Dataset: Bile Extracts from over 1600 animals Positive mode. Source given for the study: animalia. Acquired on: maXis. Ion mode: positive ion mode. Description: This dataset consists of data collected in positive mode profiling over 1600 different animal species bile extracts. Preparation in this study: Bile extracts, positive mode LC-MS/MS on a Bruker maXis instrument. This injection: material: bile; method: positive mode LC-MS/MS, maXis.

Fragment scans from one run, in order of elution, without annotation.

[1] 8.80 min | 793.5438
Mass	INTENSITY
146.9838	99
184.0717	75
185.0766	11
186.0802	14
200.9558	6
542.4886	87
543.4875	23
577.4940	6
591.5411	6
599.4688	6
599.5016	7
600.5087	7
603.5417	7
613.5208	19
625.5277	10
666.4830	100
667.4852	33
723.4956	7
724.4717	6
725.4635	12
725.5560	52
726.5078	10
726.5616	42
727.5541	6
737.4983	9
738.4995	6
749.5066	7
782.5724	9

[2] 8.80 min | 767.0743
Mass	INTENSITY
146.9818	48
164.0122	14
184.0398	7
184.0754	100
185.0780	14
226.9541	14
362.9258	6
542.4853	30
543.4894	24
603.5254	7
603.5594	6
604.5486	7
625.5126	34
626.5273	19
627.5263	11
666.3925	11
666.4838	62
667.4186	9
667.4780	28
668.4875	9
725.5538	87
726.4396	6
726.5082	12
726.5641	28
727.5709	17
749.5010	26
750.4555	11
750.5103	12

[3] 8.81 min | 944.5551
Mass	INTENSITY
113.1197	5
146.9865	58
164.9917	7
173.1413	5
226.9518	8
336.9112	8
465.2041	6
543.4618	8
603.5390	17
625.4014	6
625.4881	24
625.5209	41
626.5148	38
627.5206	5
666.4822	10
667.5004	6
725.5707	14
726.5154	8
726.5599	11
749.5048	58
750.5185	18
751.4697	6
782.5864	6
808.5809	100
809.3961	5
809.5925	43
810.5881	23
811.5703	8

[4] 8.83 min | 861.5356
Mass	INTENSITY
146.9842	61
184.0760	22
226.9527	15
542.4171	14
542.4885	88
543.4549	22
543.4963	21
591.4825	7
653.5705	8
666.3922	8
666.4832	100
667.3734	8
667.4996	52
675.5287	21
676.5381	14
725.4079	7
725.5621	90
726.5618	43
727.6011	9
737.5232	14
782.5807	7
790.5363	7
796.5752	12
800.5040	12
801.5613	8
808.5871	14
858.5844	14
859.6007	10

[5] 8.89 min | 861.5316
Mass	INTENSITY
146.9837	89
184.0808	8
226.9554	7
329.2245	6
542.4844	76
543.4903	25
544.5115	6
613.5164	6
653.5570	7
666.3136	6
666.4808	100
667.4815	33
668.4863	9
675.5081	7
675.5495	10
676.4427	5
676.5457	8
725.4058	7
725.5606	92
726.5599	41
727.5433	8
737.5065	5
749.5192	5
796.5848	8
799.5248	7
800.5377	8
808.5854	12
858.6045	10

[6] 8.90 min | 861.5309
Mass	INTENSITY
146.9632	18
146.9853	48
164.9977	9
184.0755	14
226.9518	6
542.3033	8
542.3845	9
542.4848	88
543.4949	29
591.5244	11
603.5266	9
666.3198	8
666.4833	80
667.3638	6
667.4831	33
668.4822	12
675.4863	6
675.5300	13
676.5109	10
676.5558	10
725.5526	100
726.5587	60
727.5493	17
799.5282	10
800.4250	6
806.5651	6
808.5746	11
858.5980	7

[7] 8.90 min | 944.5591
Mass	INTENSITY
146.9824	57
147.9842	8
336.9238	11
526.3213	6
542.4902	6
543.4803	8
603.5344	12
604.5084	6
604.5471	6
625.5087	49
626.4762	11
627.4802	6
666.4653	16
667.4120	7
667.4839	13
725.5610	23
726.5336	11
749.4759	23
749.5171	41
750.4617	7
750.5081	17
751.5213	9
782.4255	7
808.4474	10
808.5780	100
809.4136	8
809.5738	44
810.6010	17

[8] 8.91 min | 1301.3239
Mass	INTENSITY
146.9899	8
355.0655	15
374.0744	5
431.0934	5
445.1299	5
666.4786	16
667.5093	5
725.5480	51
726.5413	29
727.5644	10
749.5037	14
782.4605	5
782.5521	16
783.5576	14
784.6075	7
796.5917	6
808.4612	8
808.5751	45
809.5375	14
809.6071	10
810.5458	6
810.5850	6
834.5748	6
850.5236	5
1299.1774	11
1299.2123	16
1299.3290	70
1301.3236	100

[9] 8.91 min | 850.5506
Mass	INTENSITY
146.9814	100
164.9866	9
184.0734	10
542.4840	25
543.4479	10
543.4862	10
577.5310	11
599.4058	9
599.5049	44
600.4871	21
666.4719	14
667.4753	16
723.4946	39
724.4962	16
725.4271	9
725.5000	10
725.5551	14
726.5527	12
780.5300	9
782.4338	8
782.5592	76
783.4852	14
783.5713	32
784.5201	8
784.5747	12
785.5821	12
792.5243	8
792.6306	11

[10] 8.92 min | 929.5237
Mass	INTENSITY
146.9823	35
147.9810	7
184.0737	11
226.9470	12
305.9690	6
324.9971	6
336.9301	6
542.4934	31
543.4825	13
599.5048	6
603.5381	7
625.5213	17
627.3535	7
666.3128	9
666.4755	79
667.4898	16
668.4913	8
723.5130	6
725.5601	100
726.5566	41
727.5552	13
728.5634	7
737.4946	7
749.5201	9
782.5401	7
796.5941	7
808.4763	6
808.5679	10

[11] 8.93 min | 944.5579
Mass	INTENSITY
146.9820	45
147.9918	6
216.9200	5
226.9536	6
336.9409	6
542.4825	8
543.4968	7
599.5007	7
603.5350	16
625.5191	38
626.4554	7
626.5306	17
627.5341	5
666.4883	19
667.4683	5
725.4998	8
725.5475	16
726.5739	9
727.5621	5
749.4403	16
749.5081	33
750.4303	9
750.5199	17
782.5736	9
808.5825	100
809.4816	10
809.5868	53
810.5935	11

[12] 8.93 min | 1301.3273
Mass	INTENSITY
146.9807	7
356.0730	7
357.0629	7
666.4630	14
667.4817	7
725.4932	17
725.5621	52
726.5311	17
726.5687	25
727.5684	8
749.5232	6
782.5654	17
783.5251	7
783.5853	11
793.4556	6
808.4449	6
808.4827	9
808.5563	28
808.5851	35
809.5923	22
809.6454	8
810.5723	9
834.5845	7
876.5335	8
1299.1340	7
1299.2367	26
1299.3280	58
1301.3320	100

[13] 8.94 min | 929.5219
Mass	INTENSITY
146.9814	30
184.0718	17
226.9517	10
324.9982	9
542.4825	41
543.4083	6
543.4926	18
544.2659	6
599.4949	5
603.5207	5
613.5242	6
625.4718	5
666.3486	9
666.3975	8
666.4770	45
667.4857	26
725.5510	100
726.5571	33
727.5460	12
728.5713	6
749.5222	8
783.5493	11
796.5500	6
796.5902	6
808.5786	11
809.5920	6
858.5974	7
858.6445	6

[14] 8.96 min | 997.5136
Mass	INTENSITY
200.9512	5
207.0124	4
226.9517	5
270.9645	6
666.4836	26
667.5056	5
668.4875	7
725.4658	14
725.5548	100
726.5502	32
727.5597	12
728.5519	6
782.4427	4
782.5773	5
794.5346	8
796.5875	8
808.5792	22
809.5787	9
864.5085	4
866.5470	5

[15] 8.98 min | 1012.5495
Mass	INTENSITY
146.9813	44
147.9913	6
218.9208	6
362.9252	8
542.4844	12
603.5450	7
608.8881	5
625.5114	17
626.5212	13
666.4812	12
725.4667	8
725.5475	26
726.4821	7
726.5522	12
749.5151	28
750.4591	6
750.5179	14
782.5685	10
807.5391	6
808.5801	100
808.7043	5
809.5905	53
810.4473	7
810.5168	9
810.5975	13
811.6040	6
835.5932	6
876.5455	6

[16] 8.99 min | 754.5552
Mass	INTENSITY
146.9844	18
184.0734	100
185.0745	6
226.9505	5
542.4955	6
666.4857	14
667.4891	10
723.5012	5
725.5508	15
726.5469	7

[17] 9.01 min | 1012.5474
Mass	INTENSITY
146.9824	25
158.9614	7
200.9505	7
226.9284	8
226.9533	7
336.9245	7
404.9093	14
603.5418	15
625.4892	20
626.5215	13
666.4859	17
667.5013	7
723.4999	10
724.5046	7
725.5732	18
726.5479	13
749.4970	17
750.5096	12
782.5320	8
782.5731	8
783.5721	8
808.5086	19
808.5825	100
809.5823	44
810.5035	7
810.5884	14
811.5477	7
876.5933	7

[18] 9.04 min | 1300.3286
Mass	INTENSITY
146.9851	7
224.0600	8
239.0617	7
239.0933	9
299.0570	12
300.0558	9
355.0651	21
356.0655	9
357.0589	7
359.0305	8
360.0263	7
371.1017	12
373.1041	7
431.0813	8
666.4909	13
725.5577	38
726.5574	28
727.5635	10
749.5108	10
782.5515	23
783.5793	17
793.5485	8
808.5800	38
809.5758	23
810.5376	8
834.5564	8
877.5760	8
1300.3209	100

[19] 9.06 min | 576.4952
Mass	INTENSITY
134.0221	5
323.3124	5
356.2201	5
574.4710	7
576.4930	100

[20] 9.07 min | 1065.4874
Mass	INTENSITY
146.9853	11
184.0621	18
200.9205	6
200.9522	5
420.8857	6
542.4520	11
542.4937	13
625.5345	10
666.4761	28
667.4608	11
668.4971	6
723.4948	6
725.4178	7
725.5648	100
726.4825	7
726.5586	46
727.5231	9
749.4053	7
749.4626	12
749.5060	8
782.5648	7
783.5814	7
796.5929	9
808.4423	7
808.5755	19
809.5825	16
810.6066	7
834.5720	7

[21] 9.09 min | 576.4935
Mass	INTENSITY
107.9712	7
200.9611	7
218.9219	7
252.8644	5
576.4977	100

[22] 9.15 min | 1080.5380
Mass	INTENSITY
146.9861	10
158.9723	6
305.9640	7
375.0004	6
421.2120	6
472.8792	9
540.8783	8
542.4527	10
542.4976	11
544.5123	7
572.8569	6
599.4966	8
626.4952	6
666.4246	12
666.4853	14
723.4952	7
725.5001	8
725.5529	44
726.5554	14
749.5000	25
750.4971	12
782.5563	17
808.5820	100
809.4595	8
809.5995	47
810.5743	15
876.5750	6
944.5729	6

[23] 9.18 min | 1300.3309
Mass	INTENSITY
226.9371	8
299.0596	10
301.0604	8
355.0749	24
356.0688	10
357.0675	12
359.0368	9
371.0906	11
372.0960	19
373.1012	14
374.0874	7
429.0698	8
430.0826	9
431.0592	7
432.0969	6
445.0998	8
447.1109	11
666.4812	10
725.4581	10
725.5529	34
726.5664	9
782.5544	12
796.5912	8
808.5906	34
809.5617	11
810.6002	8
876.5770	8
1300.3259	100

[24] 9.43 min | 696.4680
Mass	INTENSITY
158.9623	4
200.9386	8
216.9205	4
226.9516	11
560.4974	100
561.4991	37
562.4925	7

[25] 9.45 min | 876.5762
Mass	INTENSITY
135.0098	13
146.9494	11
146.9832	100
158.9652	7
164.9934	7
200.9536	7
216.9248	21
226.9458	21
283.0067	6
336.9229	16
362.9239	6
465.1949	6
542.4894	11
560.5015	8
599.4740	6
603.4975	9
603.5367	22
604.5258	8
625.5190	39
626.4702	6
626.5149	17
749.5018	54
750.5143	17
751.5145	13
808.4304	8
808.5828	82
809.5845	37
810.5865	13

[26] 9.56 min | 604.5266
Mass	INTENSITY
200.9521	20
201.9547	7
216.9164	7
270.9924	5
604.5281	100

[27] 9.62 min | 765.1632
Mass	INTENSITY
158.9717	12
184.0738	100
185.0773	14
200.9499	10
216.9247	8
218.9212	13
226.9498	30
353.8972	5
362.9174	6
420.8914	4
422.9101	5
518.9247	4
627.4937	4
666.4794	7
667.4781	5
725.5745	6
765.1519	32

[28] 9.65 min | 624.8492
Mass	INTENSITY
125.9950	6
158.9622	12
200.9550	7
216.9204	18
218.9192	10
226.9497	33
311.2974	7
393.9639	4
415.9742	6
477.9735	5
477.9988	6
540.0108	24
558.0054	8
621.9140	6
622.0313	100
623.0167	15

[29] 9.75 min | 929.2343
Mass	INTENSITY
135.0097	4
146.9727	6
146.9882	8
200.9556	10
216.9196	10
218.9213	9
226.9239	6
226.9539	29
227.9683	4
294.9337	4
299.0645	4
311.0216	4
323.1442	4
355.0664	6
362.9180	4
362.9389	5
430.9299	5
524.8262	4
542.4849	12
548.8334	4
666.4836	14
667.4974	13
725.4767	7
725.5618	27
726.5615	7
808.5641	5
808.6049	4
929.2325	100

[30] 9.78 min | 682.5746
Mass	INTENSITY
136.0163	3
158.9664	9
176.0624	2
200.9491	6
206.9025	2
216.8852	3
216.9243	23
218.9177	5
226.9509	11
270.9671	6
322.2738	3
544.2640	3
545.2383	3
664.5843	3
682.5740	100

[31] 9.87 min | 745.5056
Mass	INTENSITY
135.0066	10
158.9651	8
167.1709	5
184.0721	10
200.9537	100
208.9012	12
216.9181	12
226.9527	33
269.9923	6
270.9450	8
270.9731	24
326.9212	6
336.9277	29
362.9269	5
374.1569	6
404.9109	14
412.9673	8
472.9053	7
544.2487	12
682.5731	7
685.4223	12
686.4509	9

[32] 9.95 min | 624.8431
Mass	INTENSITY
135.0041	4
158.9644	14
200.9529	6
216.9248	20
217.9162	5
218.9223	9
226.9532	31
294.9385	7
311.2967	8
340.3553	11
415.9532	5
457.9605	4
477.9929	8
539.9852	11
540.0156	10
557.9892	5
621.9348	9
622.0259	100
623.0268	17

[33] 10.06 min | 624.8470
Mass	INTENSITY
135.0067	6
144.0056	5
158.9644	22
200.9547	10
205.9596	5
216.9219	27
218.9187	7
226.9529	60
311.2943	9
312.2961	6
331.9464	7
340.3609	12
351.9617	5
353.9494	5
393.9733	7
413.9711	5
455.9770	5
476.0010	5
477.9972	9
493.9927	5
540.0057	22
541.0186	5
558.0145	5
621.8590	5
621.9449	13
622.0328	100
622.9274	6
623.0188	17

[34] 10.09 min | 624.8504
Mass	INTENSITY
158.9654	18
200.9529	9
216.9254	26
218.9209	10
226.9515	54
311.2876	5
331.9568	4
332.9492	4
340.3576	7
413.9838	5
415.9702	5
477.9717	4
477.9972	6
495.9935	4
539.9766	9
540.0159	13
541.0129	6
621.9285	6
622.0293	100
623.0353	16

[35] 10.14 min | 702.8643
Mass	INTENSITY
158.9635	18
184.0742	100
185.0817	9
226.9505	74
294.9280	4
362.9312	6
632.5637	24
633.5654	8
634.5444	5

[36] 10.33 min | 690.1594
Mass	INTENSITY
158.9638	15
167.0571	12
200.9473	6
216.9224	31
225.0367	7
226.9528	33
227.0302	5
228.0354	5
239.0915	10
240.0946	8
241.0967	7
285.0099	8
294.9318	5
301.0590	5
352.8975	9
358.0229	6
359.0305	10
360.0311	6
361.0263	16
362.0280	7
363.0199	9
431.0798	8
431.1169	4
432.0863	6
619.5181	4
686.4344	6
687.4307	11
690.1603	100

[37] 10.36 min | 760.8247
Mass	INTENSITY
158.9686	8
184.0207	4
184.0730	100
185.0758	14
186.0794	5
200.9502	7
216.9223	17
226.9510	40
352.8969	6
354.8920	4

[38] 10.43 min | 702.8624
Mass	INTENSITY
158.9659	25
184.0729	100
185.0772	5
226.9517	95
294.9333	4
362.9300	6

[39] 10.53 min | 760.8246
Mass	INTENSITY
158.9649	5
184.0740	100
185.0752	8
216.9245	10
226.9526	26
352.8870	5

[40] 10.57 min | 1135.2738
Mass	INTENSITY
158.9752	6
200.9088	5
218.9169	7
226.9516	57
227.9584	7
321.0121	6
362.9271	18
390.8869	6
430.9067	12
472.8810	7
522.7912	8
530.8704	6
540.8912	7
543.4673	6
624.8026	8
672.4650	5
725.4209	6
725.5629	19
726.5468	13
782.5604	7
796.5859	10
797.5895	7
808.4449	6
808.5555	11
808.6165	7
809.5896	13
1133.2740	100
1135.2830	67

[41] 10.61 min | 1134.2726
Mass	INTENSITY
146.9900	13
158.9664	15
216.9240	7
226.9538	34
239.0858	9
270.9796	7
299.0566	10
326.0383	8
356.0477	9
362.8925	8
362.9303	18
406.9476	11
420.8686	10
429.0926	11
430.9174	9
498.9113	10
646.5647	8
666.4774	14
725.4595	8
725.5222	25
726.5660	25
749.4981	8
783.5437	12
793.5834	10
808.5811	19
809.4017	8
809.5759	14
1134.2697	100

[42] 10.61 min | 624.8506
Mass	INTENSITY
158.9593	12
200.9538	9
216.9233	18
218.9185	7
226.9546	26
264.2655	16
282.2715	6
331.9575	5
352.8977	5
413.9574	5
415.9535	6
475.9929	6
477.9884	7
539.9976	9
540.9989	4
558.0178	6
621.9700	20
622.0249	100
623.0303	19

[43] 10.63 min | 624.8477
Mass	INTENSITY
125.9976	4
135.0049	5
148.9299	4
158.9663	13
200.9303	5
200.9561	19
216.9206	19
218.8875	4
218.9137	5
226.9529	49
252.2702	6
264.2354	4
264.2672	12
265.2593	4
286.0427	7
286.9965	6
312.2980	5
340.3573	4
352.8941	4
353.9200	6
393.9659	7
413.9833	4
415.9699	5
455.9942	6
540.0048	11
541.0070	6
622.0247	100
623.0215	24

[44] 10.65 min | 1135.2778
Mass	INTENSITY
104.1125	7
158.9640	11
177.0672	6
200.9543	9
216.9286	12
226.9115	7
226.9518	32
270.9758	9
294.9326	6
362.8978	13
362.9236	24
404.9383	6
430.9205	19
490.8695	7
520.8417	6
624.8625	9
666.5083	6
692.8478	7
725.5052	10
725.5513	27
726.5272	7
726.5599	10
749.4828	12
796.5769	12
808.5786	16
1133.1273	8
1133.2686	100
1135.2697	92

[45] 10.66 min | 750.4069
Mass	INTENSITY
135.0059	8
158.9628	9
184.0730	8
216.9222	5
226.9512	19
270.9751	7
616.5675	8
693.3536	6
709.2012	4
709.2634	10
709.3805	100
710.3855	38
711.3801	47
712.3710	18

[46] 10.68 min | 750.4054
Mass	INTENSITY
175.0388	4
216.9231	5
226.9514	14
270.9663	5
616.5691	5
709.2424	6
709.3801	100
710.3856	39
711.3839	48
712.3780	14

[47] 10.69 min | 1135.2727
Mass	INTENSITY
158.9665	14
218.9227	10
226.9189	9
226.9526	50
239.0954	10
270.9752	8
294.9287	8
362.9263	15
420.8899	10
422.8775	7
430.8999	10
454.8720	6
518.9970	8
541.8868	7
569.3871	6
634.8408	9
668.5718	8
684.7797	6
702.8828	9
725.3781	9
725.5494	18
726.5560	23
782.5550	14
796.6007	14
808.6004	29
809.6163	9
1133.2979	100
1135.2770	94

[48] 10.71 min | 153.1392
Mass	INTENSITY
98.0711	5
125.1029	16
153.1404	100

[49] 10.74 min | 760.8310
Mass	INTENSITY
158.9628	5
184.0744	100
185.0783	11
200.9525	5
216.9237	12
218.9234	6
226.9483	31
352.8934	4
362.9194	4

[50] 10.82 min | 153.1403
Mass	INTENSITY
98.0848	5
111.0955	13
125.1092	14
153.1413	100

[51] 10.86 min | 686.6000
Mass	INTENSITY
162.0524	5
200.9473	4
218.9157	5
226.9557	19
227.0208	4
243.0846	3
270.9762	3
294.9315	5
336.9444	4
357.0740	3
482.9906	4
548.4238	4
573.4978	3
617.5956	4
686.6075	100
